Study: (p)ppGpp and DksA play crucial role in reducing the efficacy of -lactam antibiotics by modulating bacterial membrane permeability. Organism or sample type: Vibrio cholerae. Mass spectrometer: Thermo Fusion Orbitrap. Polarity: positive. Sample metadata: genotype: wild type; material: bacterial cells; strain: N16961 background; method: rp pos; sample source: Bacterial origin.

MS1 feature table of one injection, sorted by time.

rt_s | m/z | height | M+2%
488 | 520.795 | 1.2e4 | -
488 | 181.050 | 1.0e4 | -
490 | 229.142 | 7.3e3 | -
492 | 164.105 | 2.0e4 | -
492 | 244.227 | 1.8e4 | -
492 | 256.079 | 9.6e3 | -
492 | 145.122 | 9.1e3 | -
492 | 215.066 | 7.0e3 | -
492 | 164.980 | 6.8e3 | -
492 | 103.006 | 6.8e3 | -
494 | 295.165 | 1.1e4 | -
494 | 265.105 | 8.3e3 | -
494 | 111.044 | 6.9e3 | -
495 | 180.159 | 3.6e4 | -
495 | 564.821 | 3.2e4 | -
495 | 251.091 | 2.9e4 | -
495 | 229.051 | 2.8e4 | -
495 | 205.047 | 2.6e4 | -
495 | 273.167 | 2.6e4 | -
495 | 183.065 | 2.3e4 | -
495 | 247.085 | 2.1e4 | -
495 | 273.073 | 2.0e4 | -
495 | 567.299 | 1.9e4 | -
495 | 567.330 | 1.8e4 | -
495 | 235.094 | 1.0e4 | -
495 | 282.279 | 1.0e4 | -
495 | 253.253 | 7.7e3 | -
495 | 265.253 | 6.6e3 | -
497 | 662.719 | 3.9e4 | -
497 | 191.104 | 3.1e4 | -
497 | 586.834 | 3.0e4 | -
497 | 589.312 | 2.1e4 | -
497 | 103.978 | 1.5e4 | -
497 | 302.172 | 1.1e4 | -
497 | 277.105 | 1.1e4 | -
497 | 119.086 | 9.1e3 | -
497 | 305.252 | 9.0e3 | -
497 | 151.005 | 8.6e3 | -
497 | 168.008 | 8.1e3 | -
497 | 199.097 | 7.1e3 | -
499 | 608.847 | 3.4e4 | -
499 | 223.094 | 3.4e4 | -
499 | 189.090 | 1.9e4 | -
499 | 201.112 | 1.2e4 | -
499 | 584.357 | 1.2e4 | -
499 | 213.112 | 9.7e3 | -
499 | 394.347 | 7.4e3 | -
501 | 189.112 | 3.6e4 | -
501 | 171.102 | 2.8e4 | -
501 | 611.325 | 2.3e4 | -
501 | 633.338 | 1.6e4 | -
501 | 185.081 | 1.5e4 | -
501 | 335.110 | 1.2e4 | -
501 | 181.086 | 8.3e3 | -
502 | 203.128 | 3.3e4 | -
502 | 841.412 | 3.2e4 | -
502 | 630.860 | 2.8e4 | -
502 | 570.828 | 2.6e4 | -
502 | 633.370 | 1.7e4 | -
502 | 628.383 | 1.5e4 | -
502 | 275.125 | 1.2e4 | -
502 | 293.100 | 6.8e3 | -
502 | 149.133 | 6.4e3 | -
504 | 652.874 | 2.9e4 | -
504 | 209.117 | 2.4e4 | -
504 | 246.243 | 1.7e4 | -
504 | 655.351 | 1.6e4 | -
504 | 163.061 | 1.5e4 | -
504 | 221.117 | 1.2e4 | -
504 | 231.099 | 1.2e4 | -
504 | 213.148 | 1.1e4 | -
504 | 187.071 | 7.6e3 | -
506 | 195.065 | 3.7e4 | -
506 | 227.125 | 3.6e4 | -
506 | 674.887 | 2.7e4 | -
506 | 249.110 | 8.4e3 | -
506 | 165.988 | 7.3e3 | -
508 | 306.264 | 1.9e4 | -
508 | 229.141 | 1.7e4 | -
508 | 696.900 | 1.5e4 | -
508 | 237.111 | 1.2e4 | -
508 | 225.148 | 1.0e4 | -
508 | 116.053 | 9.0e3 | -
508 | 267.123 | 7.4e3 | -
509 | 202.033 | 2.2e4 | -
509 | 181.122 | 1.5e4 | -
509 | 166.036 | 1.4e4 | -
511 | 241.105 | 1.7e4 | -
511 | 442.301 | 1.3e4 | -
511 | 155.070 | 1.2e4 | -
511 | 207.138 | 1.0e4 | -
513 | 405.246 | 2.2e4 | -
513 | 249.149 | 2.0e4 | -
513 | 307.114 | 1.2e4 | -
513 | 289.105 | 9.0e3 | -
513 | 177.089 | 9.0e3 | -
513 | 265.253 | 8.0e3 | -
513 | 159.065 | 7.3e3 | -
515 | 180.051 | 4.1e4 | -
515 | 251.125 | 2.5e4 | -
515 | 235.097 | 2.3e4 | -
515 | 237.182 | 1.4e4 | -
515 | 223.097 | 1.0e4 | -
515 | 208.818 | 7.6e3 | -
515 | 302.160 | 6.7e3 | -
517 | 163.079 | 4.1e4 | -
517 | 279.120 | 3.6e4 | -
517 | 175.075 | 3.1e4 | -
517 | 257.079 | 1.9e4 | -
517 | 185.081 | 1.6e4 | -
517 | 259.094 | 1.1e4 | -
517 | 302.144 | 9.4e3 | -
517 | 181.050 | 8.3e3 | -
518 | 275.089 | 2.0e4 | -
518 | 207.138 | 1.8e4 | -
518 | 205.012 | 1.4e4 | -
518 | 263.125 | 1.0e4 | -
518 | 563.162 | 8.5e3 | -
518 | 142.035 | 8.2e3 | -
518 | 237.148 | 7.8e3 | -
518 | 306.243 | 7.4e3 | -
520 | 217.120 | 3.9e4 | -
520 | 173.117 | 2.1e4 | -
520 | 152.969 | 1.5e4 | -
520 | 221.117 | 1.3e4 | -
520 | 133.959 | 1.2e4 | -
520 | 225.148 | 1.2e4 | -
520 | 219.028 | 1.0e4 | -
520 | 116.017 | 9.6e3 | -
520 | 194.147 | 9.4e3 | -
520 | 144.102 | 9.2e3 | -
520 | 71.049 | 9.0e3 | -
520 | 102.009 | 8.9e3 | -
522 | 175.133 | 2.2e4 | -
522 | 333.300 | 1.4e4 | -
522 | 250.201 | 1.3e4 | -
522 | 313.274 | 1.1e4 | -
522 | 593.158 | 1.1e4 | -
522 | 464.144 | 9.1e3 | -
522 | 99.044 | 8.2e3 | -
522 | 206.820 | 7.7e3 | -
524 | 123.081 | 2.3e4 | -
524 | 157.086 | 2.2e4 | -
524 | 213.147 | 2.0e4 | -
524 | 309.227 | 1.6e4 | -
524 | 255.123 | 1.3e4 | -
524 | 127.979 | 1.1e4 | -
524 | 172.979 | 1.0e4 | -
524 | 259.227 | 1.0e4 | -
524 | 305.252 | 9.8e3 | -
524 | 173.962 | 7.3e3 | -
525 | 195.099 | 3.0e4 | -
525 | 298.954 | 1.6e4 | -
525 | 70.981 | 1.2e4 | -
525 | 82.945 | 1.0e4 | -
527 | 165.091 | 1.7e4 | -
527 | 109.065 | 1.6e4 | -
527 | 159.982 | 1.6e4 | -
527 | 173.985 | 1.6e4 | -
527 | 122.930 | 1.5e4 | -
527 | 146.081 | 9.2e3 | -
529 | 151.075 | 4.0e4 | -
529 | 183.137 | 3.8e4 | -
529 | 207.159 | 3.6e4 | -
529 | 205.120 | 3.4e4 | -
529 | 240.165 | 2.5e4 | -
529 | 256.154 | 2.4e4 | -
529 | 233.077 | 1.4e4 | -
529 | 142.949 | 1.2e4 | -
531 | 291.120 | 3.9e4 | -
531 | 286.165 | 3.6e4 | -
532 | 214.090 | 4.4e4 | -
532 | 94.065 | 2.0e4 | -
532 | 112.120 | 1.5e4 | -
532 | 289.105 | 1.2e4 | -
532 | 269.116 | 1.2e4 | -
532 | 151.005 | 8.9e3 | -
534 | 181.122 | 2.8e4 | -
534 | 263.125 | 2.2e4 | -
534 | 177.090 | 1.9e4 | -
534 | 263.089 | 1.6e4 | -
534 | 207.138 | 1.4e4 | -
534 | 171.102 | 1.4e4 | -
534 | 274.165 | 9.4e3 | -
534 | 158.013 | 9.0e3 | -
536 | 251.125 | 2.5e4 | -
536 | 165.091 | 2.1e4 | -
536 | 265.143 | 1.7e4 | -
536 | 229.143 | 1.6e4 | -
536 | 199.133 | 1.4e4 | -
536 | 223.096 | 1.3e4 | -
536 | 177.007 | 1.1e4 | -
536 | 299.288 | 1.0e4 | -
538 | 401.160 | 4.1e4 | -
538 | 207.099 | 3.9e4 | -
538 | 214.180 | 3.7e4 | -
538 | 185.117 | 3.0e4 | -
538 | 292.285 | 2.9e4 | -
538 | 221.117 | 1.9e4 | -
538 | 343.173 | 1.7e4 | -
